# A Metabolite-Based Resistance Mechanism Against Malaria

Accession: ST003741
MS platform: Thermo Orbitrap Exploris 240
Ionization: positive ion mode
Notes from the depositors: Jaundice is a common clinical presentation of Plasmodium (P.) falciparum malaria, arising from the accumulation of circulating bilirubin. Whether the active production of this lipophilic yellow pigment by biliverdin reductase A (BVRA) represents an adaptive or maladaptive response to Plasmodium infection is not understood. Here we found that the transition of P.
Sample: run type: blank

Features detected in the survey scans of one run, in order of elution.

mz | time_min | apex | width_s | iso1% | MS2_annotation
520.3318 | 0.92 | 8.1e5 | 4 | - | C22H46O12 [M+NH4]+
177.1118 | 0.92 | 7.3e5 | 4 | - |
316.2112 | 0.92 | 6.2e5 | 4 | - |
326.1975 | 0.92 | 6.0e5 | 4 | - |
287.0802 | 0.92 | 5.7e5 | 4 | - |
564.3578 | 0.92 | 5.1e5 | 3 | - |
228.2318 | 0.92 | 3.8e5 | 4 | - |
165.1118 | 0.92 | 3.5e5 | 3 | - |
243.2063 | 0.92 | 3.4e5 | 3 | - |
203.1082 | 0.92 | 3.2e5 | 3 | - |
270.1543 | 0.92 | 3.1e5 | 4 | - |
122.0962 | 0.92 | 3.0e5 | 4 | - |
182.9848 | 0.92 | 2.8e5 | 6 | - |
222.1485 | 0.92 | 2.7e5 | 4 | - |
202.1798 | 0.92 | 2.7e5 | 5 | - |
139.1227 | 0.92 | 2.5e5 | 4 | - |
286.1856 | 0.92 | 2.5e5 | 3 | - |
125.1071 | 0.92 | 2.5e5 | 4 | - |
372.2584 | 0.92 | 2.4e5 | 3 | - |
253.1278 | 0.92 | 2.3e5 | 3 | - |
528.3920 | 0.92 | 2.2e5 | 3 | - |
230.2474 | 0.92 | 2.1e5 | 5 | - |
346.2218 | 0.92 | 2.0e5 | 4 | - |
216.1953 | 0.92 | 1.8e5 | 4 | - |
182.1899 | 0.92 | 1.8e5 | 4 | - |
188.1642 | 0.92 | 1.6e5 | 4 | - |
328.2129 | 0.92 | 1.5e5 | 4 | - |
594.3755 | 0.92 | 1.4e5 | 3 | - |
208.1328 | 0.92 | 1.4e5 | 5 | - |
282.1714 | 0.92 | 1.3e5 | 4 | - |
275.1096 | 0.92 | 1.3e5 | 3 | - |
219.1223 | 0.92 | 1.1e5 | 4 | - |
334.2219 | 0.92 | 1.1e5 | 4 | - |
187.1438 | 0.92 | 1.0e5 | 3 | - |
227.1750 | 0.92 | 9.6e4 | 4 | - |
580.3600 | 0.92 | 9.6e4 | 4 | - |
116.1067 | 0.92 | 9.1e4 | 8 | - |
111.0200 | 0.92 | 8.9e4 | 9 | - |
174.1121 | 0.92 | 8.8e4 | 5 | - |
235.1172 | 0.92 | 8.7e4 | 4 | - |
130.1587 | 0.93 | 1.1e7 | 4 | - |
185.9830 | 0.93 | 3.7e6 | 7 | 5 |
217.1042 | 0.93 | 2.6e6 | 5 | - |
184.9852 | 0.93 | 1.9e6 | 8 | 6 |
240.1801 | 0.93 | 1.8e6 | 13 | 12 |
233.0782 | 0.93 | 1.1e6 | 4 | - |
76.0391 | 0.93 | 6.7e5 | 39 | - |
144.9565 | 0.93 | 5.9e5 | 6 | - |
223.9880 | 0.93 | 2.0e5 | 8 | - |
139.9876 | 0.93 | 1.7e5 | 8 | - |
141.9933 | 0.93 | 1.6e5 | 4 | - |
178.1223 | 0.93 | 1.5e5 | 5 | - |
162.9671 | 0.93 | 1.4e5 | 7 | - |
184.1442 | 0.93 | 1.3e5 | 4 | - |
125.9860 | 0.93 | 1.3e5 | 6 | - |
334.9112 | 0.93 | 1.3e5 | 6 | - |
143.9586 | 0.93 | 1.3e5 | 7 | - |
86.0962 | 0.93 | 1.1e5 | 17 | - |
159.0820 | 0.93 | 1.1e5 | 4 | - |
138.0911 | 0.93 | 1.1e5 | 6 | - |
188.9782 | 0.93 | 1.1e5 | 9 | - |
151.0962 | 0.95 | 1.5e6 | 8 | 7 |
111.0914 | 0.95 | 1.2e6 | 5 | 9 | C6H11N2+
194.1172 | 0.95 | 7.8e5 | 7 | - |
168.1227 | 0.95 | 5.3e5 | 8 | - |
102.1275 | 0.95 | 2.8e5 | 5 | 9 |
118.0860 | 0.95 | 2.8e5 | 5 | - |
189.0520 | 0.95 | 2.5e5 | 6 | - |
100.1118 | 0.95 | 2.4e5 | 11 | - | C6H14N+
140.9954 | 0.95 | 1.3e5 | 8 | - |
74.0962 | 0.96 | 1.2e6 | 4 | - |
173.0781 | 0.96 | 1.0e6 | 8 | 6 |
97.0758 | 0.98 | 2.8e5 | 12 | 7 | C5H9N2+
64.0156 | 0.98 | 1.6e5 | 14 | - |
243.1824 | 0.99 | 1.6e5 | 8 | 30 |
90.0911 | 0.99 | 1.4e5 | 20 | - | C4H12NO+
74.0962 | 1.04 | 2.1e6 | 3 | - |
80.0493 | 1.04 | 4.7e5 | 11 | 7 |
196.1539 | 1.07 | 2.6e5 | 17 | 8 |
240.1609 | 1.07 | 1.4e5 | 17 | - |
74.0963 | 1.15 | 2.8e6 | 9 | 5 |
375.3210 | 1.22 | 3.4e5 | 19 | 23 |
74.0963 | 1.24 | 2.9e6 | 6 | - |
74.0963 | 1.27 | 2.9e6 | 4 | - |
74.0963 | 1.35 | 2.9e6 | 11 | - |
304.2993 | 1.36 | 1.8e6 | 273 | 23 | C21H38N [M]+
253.2634 | 1.36 | 1.3e5 | 21 | 18 |
310.2218 | 1.36 | 1.2e5 | 7 | 18 |
332.3305 | 1.38 | 4.3e6 | 265 | 24 | C23H42N [M]+
228.2681 | 1.38 | 1.1e5 | 27 | 19 |
344.2272 | 1.39 | 5.7e5 | 6 | 15 |
144.9819 | 1.39 | 4.4e5 | 8 | 5 |
708.5100 | 1.39 | 4.1e5 | 26 | 50 |
287.0803 | 1.39 | 2.1e5 | 234 | - |
432.2795 | 1.39 | 1.8e5 | 14 | 20 |
360.3618 | 1.39 | 9.9e4 | 223 | 25 | C25H46N+
520.3317 | 1.39 | 9.0e4 | 14 | 28 |
300.2011 | 1.41 | 2.0e6 | 5 | 13 |
283.1746 | 1.41 | 6.8e5 | 5 | 12 |
328.2323 | 1.41 | 4.0e5 | 5 | 16 |
388.2534 | 1.41 | 2.8e5 | 12 | 17 |
476.3056 | 1.41 | 1.1e5 | 14 | 27 |
364.3415 | 1.41 | 1.0e5 | 27 | - |
512.4146 | 1.41 | 9.0e4 | 260 | 26 |
239.1485 | 1.42 | 6.6e6 | 5 | 11 |
284.2062 | 1.42 | 2.6e6 | 4 | 13 |
256.1750 | 1.42 | 2.6e6 | 5 | 11 | C10H26NO6+
170.1172 | 1.42 | 5.2e5 | 4 | 11 | C9H16NO2+
167.1540 | 1.42 | 3.9e5 | 4 | 12 |
188.1278 | 1.42 | 3.3e5 | 4 | - |
296.2062 | 1.42 | 1.6e5 | 5 | - |
328.2131 | 1.42 | 1.6e5 | 5 | - |
408.3676 | 1.42 | 1.2e5 | 41 | - |
261.1304 | 1.42 | 1.1e5 | 4 | - |
296.1697 | 1.42 | 1.1e5 | 4 | - |
210.1096 | 1.42 | 1.0e5 | 3 | - |
233.1856 | 1.42 | 9.3e4 | 3 | - |
214.2525 | 1.42 | 8.6e4 | 16 | - |
131.1621 | 1.44 | 6.4e5 | 4 | - |
482.4042 | 1.44 | 1.3e5 | 246 | 34 |
277.1043 | 1.44 | 1.0e5 | 5 | - |
217.1043 | 1.46 | 3.2e5 | 5 | 8 |
233.0782 | 1.46 | 1.8e5 | 5 | - |
424.3625 | 1.46 | 1.2e5 | 300 | - |
182.1900 | 1.46 | 1.1e5 | 11 | - |
195.1223 | 1.47 | 1.4e7 | 5 | 9 |
240.1801 | 1.47 | 6.2e6 | 5 | 12 |
212.1489 | 1.47 | 8.3e5 | 5 | 8 |
284.1871 | 1.47 | 6.9e5 | 5 | 8 |
133.0857 | 1.47 | 2.4e5 | 6 | - | C6H13O3+
89.0595 | 1.47 | 2.4e5 | 5 | - |
177.1118 | 1.47 | 1.9e5 | 5 | - |
283.1906 | 1.47 | 1.6e5 | 5 | - |
438.3781 | 1.47 | 1.4e5 | 316 | - |
526.4303 | 1.49 | 1.0e5 | 243 | - |
74.0962 | 1.52 | 2.8e6 | 4 | - |
76.0391 | 1.53 | 6.2e5 | 13 | - |
186.2212 | 1.53 | 4.8e5 | 6 | 11 |
341.2427 | 1.53 | 1.7e5 | 6 | 23 |
452.3937 | 1.53 | 1.0e5 | 235 | - |
404.3110 | 1.53 | 9.8e4 | 5 | - |
196.1539 | 1.55 | 2.6e5 | 4 | - |
240.1609 | 1.55 | 1.8e5 | 4 | - |
616.1753 | 1.55 | 1.7e5 | 8 | 36 |
227.2113 | 1.55 | 1.1e5 | 4 | - |
94.0649 | 1.55 | 9.9e4 | 5 | - |
151.0962 | 1.56 | 4.7e6 | 4 | 6 |
173.0781 | 1.56 | 2.1e6 | 4 | - |
60.0442 | 1.56 | 1.9e6 | 6 | - |
168.1227 | 1.56 | 1.6e6 | 4 | - |
529.3983 | 1.56 | 1.2e6 | 4 | 26 |
202.1798 | 1.56 | 6.8e5 | 3 | - |
189.0520 | 1.56 | 5.9e5 | 4 | - |
139.1227 | 1.56 | 5.5e5 | 4 | - |
122.0962 | 1.56 | 4.4e5 | 3 | - |
89.0595 | 1.56 | 3.9e5 | 4 | - |
243.2062 | 1.56 | 3.9e5 | 4 | - |
79.0210 | 1.56 | 3.9e5 | 4 | - |
61.0476 | 1.56 | 3.4e5 | 12 | - |
84.0805 | 1.56 | 2.4e5 | 174 | - | C5H10N+
300.1818 | 1.56 | 2.2e5 | 4 | - |
166.0859 | 1.56 | 1.9e5 | 4 | - |
219.1739 | 1.56 | 1.7e5 | 4 | - |
97.0394 | 1.56 | 1.6e5 | 4 | - |
89.0707 | 1.56 | 1.5e5 | 4 | - |
217.0850 | 1.56 | 1.5e5 | 4 | - |
183.0985 | 1.56 | 1.3e5 | 3 | - |
215.1247 | 1.56 | 1.2e5 | 3 | - |
316.2113 | 1.56 | 1.0e5 | 6 | - |
314.2167 | 1.56 | 1.0e5 | 6 | - |
187.1437 | 1.56 | 9.3e4 | 3 | - |
225.1329 | 1.58 | 2.5e5 | 3 | - |
128.1431 | 1.58 | 1.8e5 | 3 | - |
194.1171 | 1.58 | 1.8e5 | 10 | - |
247.1148 | 1.58 | 1.5e5 | 3 | - |
270.1907 | 1.58 | 1.0e5 | 4 | - |
488.3550 | 1.58 | 8.8e4 | 3 | - |
178.1223 | 1.58 | 8.6e4 | 5 | - |
184.1693 | 1.59 | 2.0e5 | 4 | - |
146.1537 | 1.63 | 2.0e5 | 5 | - | C8H20NO+
346.2218 | 1.63 | 1.0e5 | 8 | 17 |
139.0499 | 1.64 | 7.5e5 | 3 | 9 | C6H7N2O2+
76.0391 | 1.66 | 4.6e5 | 9 | - |
121.0394 | 1.66 | 1.7e5 | 5 | - | C6H5N2O+
102.1275 | 1.67 | 4.4e5 | 6 | 6 | C6H16N+
118.1224 | 1.83 | 8.9e4 | 7 | - |
358.2066 | 1.84 | 9.8e4 | 12 | 15 |
60.0443 | 1.89 | 6.4e5 | 14 | - |
76.0391 | 1.93 | 4.5e5 | 68 | - |
241.2033 | 1.93 | 2.2e5 | 17 | 29 |
258.1696 | 1.98 | 5.0e5 | 7 | 15 |
314.1805 | 1.99 | 1.6e5 | 12 | 13 |
60.0442 | 2.04 | 6.4e5 | 6 | - |
302.1956 | 2.10 | 2.8e6 | 8 | 16 |
97.0758 | 2.10 | 1.9e5 | 21 | 7 |
194.1172 | 2.12 | 2.2e5 | 76 | - |
60.0442 | 2.23 | 6.8e5 | 21 | - |
270.1543 | 2.23 | 1.2e5 | 14 | 11 |
253.1278 | 2.23 | 1.1e5 | 13 | - |
275.1097 | 2.26 | 1.9e5 | 14 | 12 |
139.0499 | 2.35 | 1.4e5 | 8 | - | C6H7N2O2+
74.0963 | 2.36 | 1.3e6 | 11 | - |
192.1590 | 2.41 | 1.5e6 | 15 | 10 | Triisopropanolamine, C9H21NO3 [M+H]+
118.1224 | 2.44 | 1.0e6 | 6 | - | N,N-Diethylethanolamine, C6H15NO [M+H]+
118.1224 | 2.53 | 2.2e6 | 4 | - | N,N-Diethylethanolamine, C6H15NO [M+H]+
118.1224 | 2.59 | 2.7e6 | 10 | 7 | N,N-Diethylethanolamine, C6H15NO [M+H]+
137.0455 | 2.59 | 1.4e5 | 13 | - |
134.1173 | 2.62 | 1.3e6 | 6 | - | C6H16NO2+
231.0834 | 2.62 | 1.7e5 | 11 | 11 |
158.1536 | 2.67 | 2.1e5 | 19 | 12 | C9H20NO+
209.1015 | 2.67 | 1.0e5 | 14 | 10 |
134.1173 | 2.70 | 2.2e6 | 10 | 7 | C6H16NO2+
185.9830 | 2.82 | 7.1e5 | 125 | - |
74.0962 | 2.84 | 8.6e5 | 12 | - |
60.0442 | 2.85 | 6.7e5 | 6 | - |
74.0963 | 2.93 | 8.8e5 | 3 | - |
60.0442 | 2.95 | 7.0e5 | 15 | - |
74.0963 | 2.99 | 8.5e5 | 8 | - |
194.1172 | 2.99 | 1.9e5 | 10 | - |
202.1798 | 3.04 | 2.2e6 | 18 | 0 | 4-Hydroxy-1-(2-hydroxyethyl)-2,2,6,6-tetramethylpiperidine, C11H23NO2 [M+H]+
203.1831 | 3.04 | 2.7e5 | 17 | 5 |
246.1867 | 3.04 | 1.2e5 | 17 | 12 |
194.1171 | 3.15 | 1.9e5 | 18 | - |
74.0962 | 3.16 | 8.8e5 | 11 | - |
118.0860 | 3.16 | 2.3e5 | 135 | - |
60.0442 | 3.29 | 6.5e5 | 5 | - |
74.0962 | 3.33 | 8.4e5 | 4 | - |
194.1171 | 3.36 | 1.9e5 | 6 | - |
74.0963 | 3.39 | 9.0e5 | 13 | - |
76.0391 | 3.44 | 4.1e5 | 6 | - |
104.1067 | 3.55 | 3.3e5 | 6 | - | C5H14NO [M]+
60.0442 | 3.61 | 7.0e5 | 19 | - |
74.0963 | 3.66 | 9.3e5 | 29 | - |
104.1067 | 3.69 | 5.5e5 | 16 | 6 | C5H14NO [M]+
194.1171 | 3.72 | 1.9e5 | 21 | - |
194.1171 | 3.78 | 1.8e5 | 4 | - |
76.0391 | 3.87 | 4.3e5 | 35 | - |
393.3383 | 3.89 | 1.2e5 | 187 | - |
60.0442 | 3.90 | 6.5e5 | 7 | - |
243.1825 | 3.99 | 1.4e5 | 28 | 29 |
185.9830 | 4.06 | 7.4e5 | 35 | - |
194.1172 | 4.10 | 1.9e5 | 27 | - |
74.0963 | 4.12 | 8.4e5 | 11 | - |
239.1485 | 4.12 | 5.4e5 | 270 | - | C10H23O6+
130.1587 | 4.16 | 2.9e5 | 65 | - | C8H20N+
83.0601 | 4.19 | 2.2e5 | 81 | - | C4H7N2+
76.0755 | 4.23 | 2.6e5 | 16 | 4 |
74.0962 | 4.27 | 8.5e5 | 5 | - |
60.0442 | 4.35 | 6.2e5 | 51 | - |
118.0860 | 4.39 | 2.4e5 | 38 | - |
74.0962 | 4.43 | 7.9e5 | 32 | - |
171.1488 | 4.43 | 3.0e5 | 181 | - | C9H18N2O [M+H]+
90.0911 | 4.46 | 6.9e5 | 8 | - | C4H12NO+
194.1171 | 4.52 | 1.8e5 | 42 | - |
90.0911 | 4.56 | 8.4e5 | 8 | 5 | C4H12NO+
76.0391 | 4.85 | 4.6e5 | 74 | - |
139.1188 | 4.87 | 1.3e6 | 7 | - |
118.0860 | 4.88 | 2.8e5 | 29 | - |
173.1093 | 4.88 | 1.9e5 | 18 | 16 |
171.1027 | 4.90 | 2.3e5 | 18 | - |
172.1060 | 4.92 | 6.0e6 | 18 | 0 |
126.1006 | 4.92 | 6.0e5 | 18 | - |
139.1188 | 4.93 | 1.7e6 | 4 | - |
707.4896 | 4.95 | 1.1e5 | 136 | - |
106.0860 | 4.96 | 1.9e5 | 16 | 7 | C4H12NO2+
172.1089 | 4.96 | 1.1e5 | 4 | - |
374.3006 | 4.98 | 1.7e5 | 141 | 23 |
139.1188 | 4.99 | 2.1e6 | 4 | - |
74.0963 | 5.02 | 7.8e5 | 11 | - |
139.1188 | 5.05 | 2.7e6 | 4 | - |
60.0442 | 5.05 | 3.5e5 | 23 | - |
194.1171 | 5.05 | 1.5e5 | 8 | - |
204.1226 | 5.05 | 9.0e4 | 21 | 9 |
185.9830 | 5.07 | 9.7e5 | 65 | - |
184.9852 | 5.07 | 5.3e5 | 224 | - |
92.1100 | 5.13 | 3.3e5 | 16 | - |
139.1188 | 5.14 | 3.1e6 | 5 | 0 |
118.0860 | 5.14 | 2.9e5 | 16 | - |
138.1155 | 5.14 | 1.4e5 | 18 | - |
118.0860 | 5.21 | 2.9e5 | 14 | - |
194.1171 | 5.28 | 1.5e5 | 12 | - |
74.0962 | 5.30 | 7.9e5 | 15 | - |
76.0391 | 5.33 | 4.0e5 | 28 | - |
194.1171 | 5.47 | 2.3e5 | 11 | - |
139.1188 | 5.54 | 2.4e6 | 6 | - |
92.1100 | 5.61 | 3.8e5 | 17 | - |
138.1154 | 5.61 | 1.2e5 | 18 | - |
139.1188 | 5.62 | 2.8e6 | 7 | - |
74.0963 | 5.78 | 8.4e5 | 23 | - |
76.0391 | 5.79 | 3.2e5 | 5 | - |
74.0963 | 5.87 | 9.6e5 | 5 | - |
111.0914 | 5.87 | 3.3e5 | 28 | - | C6H11N2+
164.1278 | 5.93 | 3.3e5 | 13 | 7 |
74.0963 | 5.96 | 1.0e6 | 5 | - |
74.0963 | 6.07 | 1.1e6 | 6 | - |
118.0860 | 6.07 | 3.5e5 | 42 | - |
74.0962 | 6.19 | 1.2e6 | 9 | - |
156.0718 | 6.25 | 1.4e6 | 12 | - |
194.1171 | 6.25 | 4.2e5 | 47 | - |
138.0482 | 6.27 | 8.8e4 | 12 | - |
111.0914 | 6.28 | 6.1e5 | 25 | - | C6H11N2+
74.0962 | 6.32 | 1.4e6 | 8 | - |
150.1121 | 6.32 | 2.1e5 | 14 | 8 |
111.0914 | 6.35 | 6.3e5 | 4 | - | C6H11N2+
74.0963 | 6.38 | 1.5e6 | 4 | - |
111.0914 | 6.44 | 6.7e5 | 7 | - | C6H11N2+
74.0962 | 6.48 | 1.7e6 | 6 | - |
393.3383 | 6.51 | 8.7e4 | 87 | - |
334.9112 | 6.55 | 8.8e4 | 102 | - |
111.0914 | 6.56 | 7.3e5 | 6 | - |
74.0963 | 6.61 | 1.8e6 | 11 | - |
74.0963 | 6.70 | 2.0e6 | 5 | - |
194.1171 | 6.78 | 4.9e5 | 50 | - |
74.0963 | 6.84 | 2.2e6 | 6 | - |
111.0914 | 6.84 | 8.1e5 | 30 | - | C6H11N2+
123.1027 | 6.87 | 1.5e6 | 10 | - |
76.0940 | 6.88 | 3.2e5 | 9 | - |
374.3006 | 6.88 | 1.2e5 | 125 | - |
74.0962 | 6.90 | 2.1e6 | 6 | - |
74.0963 | 6.97 | 2.3e6 | 5 | - |
121.0871 | 6.97 | 1.1e6 | 4 | - |
106.0860 | 7.02 | 1.0e5 | 16 | - | C4H12NO2+
74.0784 | 7.05 | 1.7e5 | 6 | - |
116.0703 | 7.05 | 1.1e5 | 57 | - | C5H9NO2 [M+H]+
113.1071 | 7.11 | 2.6e5 | 85 | - |
118.0860 | 7.13 | 4.5e5 | 72 | - |
116.0703 | 7.13 | 1.3e5 | 35 | - | C5H9NO2 [M+H]+
74.0784 | 7.14 | 3.2e5 | 6 | - |
120.0838 | 7.14 | 2.2e5 | 8 | - |
121.0871 | 7.16 | 5.6e6 | 6 | - |
74.0962 | 7.16 | 2.5e6 | 5 | - |
194.1171 | 7.16 | 5.2e5 | 18 | - |
111.0914 | 7.25 | 7.7e5 | 10 | - | C6H11N2+
194.1171 | 7.48 | 4.7e5 | 11 | - |
162.1121 | 7.48 | 3.2e5 | 5 | - | C7H16NO3+
111.0914 | 7.52 | 8.2e5 | 24 | - | C6H11N2+
188.1009 | 7.54 | 1.4e6 | 8 | 3 |
171.0744 | 7.54 | 1.5e5 | 7 | - |
118.0860 | 7.56 | 4.8e5 | 23 | 6 |
74.0962 | 7.68 | 3.2e6 | 33 | - |
113.1071 | 7.69 | 3.3e5 | 45 | - |
131.1176 | 7.75 | 1.7e5 | 4 | - |
118.0860 | 7.80 | 4.4e5 | 9 | - |
277.1042 | 7.80 | 9.8e4 | 20 | 12 |
233.0782 | 7.80 | 9.3e4 | 15 | 8 |
118.0860 | 7.94 | 4.0e5 | 16 | - |
194.1171 | 8.02 | 5.7e5 | 45 | - |
74.0963 | 8.03 | 3.1e6 | 5 | - |
113.1071 | 8.08 | 3.3e5 | 16 | 8 |
111.0914 | 8.11 | 8.0e5 | 19 | - | C6H11N2+
184.9852 | 8.15 | 9.6e5 | 227 | - |
186.9806 | 8.15 | 3.8e5 | 267 | 7 |
185.9830 | 8.21 | 1.8e6 | 217 | - |
118.0860 | 8.21 | 3.9e5 | 10 | - |
139.9876 | 8.21 | 9.4e4 | 722 | - |
130.1587 | 8.29 | 5.2e5 | 197 | - | C8H20N+
113.1071 | 8.29 | 3.4e5 | 63 | - |
111.0914 | 8.31 | 8.5e5 | 12 | - | C6H11N2+
140.9954 | 8.31 | 9.7e4 | 161 | - |
132.1016 | 8.32 | 3.0e5 | 506 | - | C6H14NO2+
111.0914 | 8.35 | 8.4e5 | 5 | - | C6H11N2+
194.1171 | 8.37 | 5.7e5 | 8 | - |
74.0963 | 8.38 | 3.6e6 | 23 | - |
118.0860 | 8.38 | 3.8e5 | 28 | - |
80.9476 | 8.38 | 1.4e5 | 4 | - |
175.9542 | 8.40 | 1.2e5 | 10 | - |
174.9564 | 8.40 | 1.0e5 | 10 | - |
69.0446 | 8.40 | 8.9e4 | 697 | - |
216.9807 | 8.40 | 8.9e4 | 9 | - |
80.9476 | 8.43 | 3.7e5 | 7 | - |
74.0963 | 8.44 | 3.8e6 | 5 | - |
111.0914 | 8.44 | 8.6e5 | 5 | - | C6H11N2+
82.9447 | 8.44 | 1.1e5 | 8 | - |
64.0156 | 8.46 | 9.6e5 | 8 | - |
393.3383 | 8.46 | 9.3e4 | 41 | 33 |
90.9764 | 8.47 | 3.2e5 | 4 | - |
261.1303 | 8.49 | 2.3e5 | 16 | - |
216.9222 | 8.50 | 3.8e5 | 6 | - |
64.0156 | 8.52 | 1.2e6 | 6 | 2 |
90.9764 | 8.52 | 5.6e5 | 5 | - |
305.1476 | 8.52 | 4.9e5 | 6 | 11 |
173.0780 | 8.52 | 2.9e5 | 9 | 9 |
352.8968 | 8.52 | 1.3e5 | 6 | - |
218.9193 | 8.52 | 1.2e5 | 6 | - |
215.1249 | 8.52 | 9.3e4 | 13 | - |
250.1773 | 8.52 | 8.8e4 | 8 | - |
209.1699 | 8.52 | 8.7e4 | 4 | - |
226.9510 | 8.54 | 9.4e5 | 6 | 3 |
146.1649 | 8.54 | 3.4e5 | 6 | 10 | spermidine, C7H19N3 [M+H]+
217.1042 | 8.54 | 3.3e5 | 17 | 9 |
203.2226 | 8.54 | 2.5e5 | 6 | 11 |
362.9256 | 8.54 | 2.5e5 | 5 | - |
430.9129 | 8.54 | 2.0e5 | 4 | - |
158.9637 | 8.54 | 1.9e5 | 6 | - |
294.9383 | 8.54 | 1.6e5 | 6 | - |
498.9002 | 8.54 | 1.3e5 | 5 | - |
420.8841 | 8.54 | 1.1e5 | 6 | - |
242.9249 | 8.54 | 9.3e4 | 7 | - |
488.8714 | 8.54 | 9.2e4 | 5 | - |
443.8663 | 8.54 | 9.1e4 | 6 | - |
